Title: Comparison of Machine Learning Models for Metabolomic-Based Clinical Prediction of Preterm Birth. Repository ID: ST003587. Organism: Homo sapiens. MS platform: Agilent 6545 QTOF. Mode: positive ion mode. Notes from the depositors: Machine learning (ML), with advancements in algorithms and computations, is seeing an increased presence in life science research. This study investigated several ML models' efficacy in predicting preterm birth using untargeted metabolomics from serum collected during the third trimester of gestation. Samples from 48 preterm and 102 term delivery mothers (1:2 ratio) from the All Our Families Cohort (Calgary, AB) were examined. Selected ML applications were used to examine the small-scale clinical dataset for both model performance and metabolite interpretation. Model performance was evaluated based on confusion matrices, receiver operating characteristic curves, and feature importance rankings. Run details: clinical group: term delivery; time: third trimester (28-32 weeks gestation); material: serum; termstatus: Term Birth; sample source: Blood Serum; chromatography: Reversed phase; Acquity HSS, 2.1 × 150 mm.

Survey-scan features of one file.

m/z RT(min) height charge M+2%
538.299 4.24 6.6e2 - -
670.376 4.24 3.2e3 1 -
217.099 4.24 1.5e3 - -
513.302 4.24 8.9e2 - -
797.439 4.24 6.4e2 1 -
477.229 4.25 2.5e3 - -
497.272 4.25 2.3e3 1 -
635.350 4.25 2.1e3 - -
287.143 4.25 7.9e2 - -
697.797 4.25 7.4e2 - -
347.898 4.26 2.5e3 2 -
812.458 4.26 1.6e3 1 -
353.490 4.26 1.1e3 3 -
694.789 4.26 1.0e3 2 -
504.777 4.26 7.8e2 - -
253.140 4.26 6.6e2 - -
176.068 4.26 6.5e2 - -
686.807 4.26 3.3e3 2 -
463.529 4.26 3.2e3 3 -
751.428 4.26 3.2e3 1 -
348.149 4.26 1.5e3 - -
434.518 4.26 1.2e3 3 -
714.401 4.26 8.4e2 - -
705.392 4.27 2.4e3 - -
450.880 4.27 2.4e3 3 -
723.402 4.27 1.4e3 - -
643.290 4.27 1.2e3 2 -
950.518 4.27 1.2e3 1 -
175.073 4.27 1.1e3 - -
636.351 4.27 8.5e2 1 -
326.141 4.27 8.2e2 - -
207.062 4.27 1.2e3 - -
889.513 4.27 9.0e2 - -
555.312 4.27 8.8e2 - -
520.228 4.27 8.3e2 3 -
394.665 4.27 7.3e2 - -
421.869 4.27 6.9e2 3 -
525.550 4.27 6.7e2 3 -
223.143 4.28 3.4e3 1 -
768.847 4.28 2.8e3 2 -
418.229 4.28 8.7e2 - -
372.219 4.28 7.9e2 - -
209.078 4.28 2.7e3 1 -
512.901 4.28 9.3e2 3 -
269.099 4.28 7.8e2 - -
208.094 4.29 1.8e3 - -
177.052 4.29 1.7e3 - -
273.130 4.29 1.4e3 - -
706.394 4.29 8.7e2 - -
271.078 4.29 8.0e2 - -
513.267 4.29 6.9e2 - -
779.838 4.29 6.5e2 2 -
152.070 4.29 1.2e3 - -
194.115 4.30 8.2e2 - -
441.738 4.30 6.8e2 - -
394.415 4.30 6.4e2 - -
737.418 4.31 3.5e3 1 -
213.073 4.31 3.4e3 1 -
363.197 4.31 3.1e3 1 -
400.219 4.31 1.6e3 - -
169.086 4.31 1.3e3 - -
432.278 4.31 1.0e3 - -
135.080 4.31 9.6e2 - -
319.165 4.31 8.6e2 - -
574.356 4.31 7.9e2 - -
215.022 4.31 6.4e2 - -
234.109 4.31 2.3e3 1 -
552.313 4.31 2.0e3 - -
267.119 4.31 1.7e3 - -
254.174 4.31 7.7e2 - -
271.114 4.32 8.1e2 - -
853.466 4.32 6.2e2 - -
202.180 4.32 7.8e2 - -
450.742 4.32 6.8e2 2 -
491.208 4.32 6.5e2 - -
922.524 4.33 3.9e3 1 11
781.444 4.33 3.7e3 1 9
211.094 4.33 3.6e3 1 -
456.249 4.33 1.3e3 1 -
254.135 4.33 1.0e3 - -
560.311 4.33 9.4e2 - -
863.499 4.33 6.1e2 - -
765.417 4.33 2.4e3 1 -
386.203 4.33 1.2e3 - -
668.362 4.33 1.1e3 1 -
880.502 4.33 9.7e2 1 -
179.067 4.33 6.3e2 - -
724.404 4.33 6.0e2 - -
514.519 4.34 9.9e2 3 -
380.648 4.34 9.7e2 - -
174.068 4.34 8.3e2 - -
506.860 4.34 6.7e2 - -
380.899 4.34 6.7e2 - -
771.276 4.34 6.0e2 2 -
755.311 4.34 3.5e3 2 -
507.195 4.34 1.6e3 3 -
766.301 4.34 1.2e3 2 -
760.289 4.34 6.3e2 2 -
503.876 4.34 6.0e2 3 -
496.549 4.35 2.1e3 3 -
